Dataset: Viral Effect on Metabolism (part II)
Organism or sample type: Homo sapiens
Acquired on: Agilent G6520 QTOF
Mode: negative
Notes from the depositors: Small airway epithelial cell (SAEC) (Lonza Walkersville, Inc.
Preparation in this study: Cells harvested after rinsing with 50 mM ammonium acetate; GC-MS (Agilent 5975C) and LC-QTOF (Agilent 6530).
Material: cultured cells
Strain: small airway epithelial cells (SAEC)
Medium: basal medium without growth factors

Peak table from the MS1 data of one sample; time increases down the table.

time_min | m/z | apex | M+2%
27.06 | 297.153 | 2.4e3 | -
27.06 | 195.038 | 1.4e3 | -
27.06 | 311.173 | 1.3e3 | -
27.06 | 465.289 | 1.2e3 | -
27.06 | 621.351 | 1.1e3 | -
27.08 | 291.102 | 1.8e3 | -
27.08 | 418.253 | 1.7e3 | -
27.08 | 383.124 | 1.2e3 | -
27.09 | 351.095 | 2.2e3 | -
27.09 | 220.066 | 1.8e3 | -
27.09 | 311.169 | 1.5e3 | -
27.09 | 474.278 | 1.2e3 | -
27.11 | 451.309 | 1.1e3 | -
27.13 | 318.148 | 1.4e3 | -
27.14 | 337.234 | 1.3e3 | -
27.14 | 278.154 | 1.1e3 | -
27.16 | 419.265 | 1.7e3 | -
27.16 | 263.042 | 1.6e3 | -
27.16 | 470.255 | 1.4e3 | -
27.16 | 306.077 | 1.2e3 | -
27.18 | 617.362 | 1.0e3 | -
27.19 | 194.978 | 1.1e3 | -
27.19 | 625.387 | 1.1e3 | -
27.19 | 137.938 | 1.0e3 | -
27.21 | 345.088 | 2.0e3 | -
27.21 | 61.989 | 1.7e3 | -
27.21 | 180.994 | 1.6e3 | -
27.21 | 501.664 | 1.3e3 | -
27.21 | 178.985 | 1.2e3 | -
27.21 | 430.250 | 1.1e3 | -
27.21 | 297.202 | 1.0e3 | -
27.21 | 277.059 | 1.0e3 | -
27.21 | 287.049 | 1.0e3 | -
27.21 | 235.112 | 1.0e3 | -
27.23 | 501.669 | 1.6e3 | -
27.23 | 446.269 | 1.1e3 | -
27.24 | 271.030 | 3.5e3 | -
27.24 | 345.003 | 2.2e3 | -
27.26 | 236.179 | 1.2e3 | -
27.26 | 352.037 | 1.1e3 | -
27.26 | 337.237 | 1.1e3 | -
27.26 | 563.356 | 1.0e3 | -
27.28 | 446.277 | 1.2e3 | -
27.29 | 271.077 | 1.7e3 | -
27.29 | 565.328 | 1.4e3 | -
27.29 | 225.072 | 1.0e3 | -
27.29 | 392.238 | 1.0e3 | -
27.31 | 261.127 | 1.5e3 | -
27.31 | 297.153 | 1.0e3 | -
27.33 | 249.976 | 1.2e3 | -
27.33 | 445.280 | 1.1e3 | -
27.34 | 225.077 | 1.4e3 | -
27.34 | 195.035 | 1.4e3 | -
27.36 | 312.987 | 2.8e3 | -
27.36 | 173.078 | 1.3e3 | -
27.36 | 445.284 | 1.2e3 | -
27.36 | 420.251 | 1.2e3 | -
27.36 | 515.178 | 1.1e3 | -
27.36 | 130.996 | 1.1e3 | -
27.38 | 176.929 | 1.4e3 | -
27.39 | 625.394 | 1.1e3 | -
27.41 | 514.673 | 1.7e3 | -
27.41 | 137.936 | 1.2e3 | -
27.43 | 191.021 | 1.7e3 | -
27.43 | 337.234 | 1.4e3 | -
27.43 | 462.285 | 1.2e3 | -
27.46 | 450.307 | 1.4e3 | -
27.46 | 215.037 | 1.2e3 | -
27.48 | 473.285 | 2.2e3 | -
27.49 | 194.937 | 2.4e3 | -
27.51 | 286.101 | 1.3e3 | -
27.51 | 211.064 | 1.2e3 | -
27.53 | 402.995 | 1.1e3 | -
27.53 | 306.075 | 1.1e3 | -
27.54 | 195.033 | 1.5e3 | -
27.56 | 473.279 | 1.9e3 | -
27.56 | 391.243 | 1.5e3 | -
27.56 | 487.283 | 1.3e3 | -
27.56 | 288.911 | 1.1e3 | -
27.58 | 423.094 | 1.2e3 | -
27.58 | 214.914 | 1.1e3 | -
27.59 | 430.971 | 1.1e3 | -
27.59 | 248.052 | 1.0e3 | -
27.63 | 463.292 | 1.9e3 | -
27.63 | 130.994 | 1.4e3 | -
27.63 | 418.256 | 1.2e3 | -
27.64 | 263.043 | 1.6e3 | -
27.64 | 263.103 | 1.2e3 | -
27.64 | 404.228 | 1.2e3 | -
27.66 | 383.122 | 1.1e3 | -
27.66 | 350.111 | 1.1e3 | -
27.68 | 365.109 | 1.7e3 | -
27.68 | 345.091 | 1.6e3 | -
27.68 | 462.276 | 1.1e3 | -
27.73 | 234.925 | 1.6e3 | -
27.73 | 237.092 | 1.5e3 | -
27.74 | 402.995 | 1.3e3 | -
27.76 | 132.997 | 1.9e3 | -
27.76 | 255.024 | 1.4e3 | -
27.78 | 310.902 | 1.8e3 | -
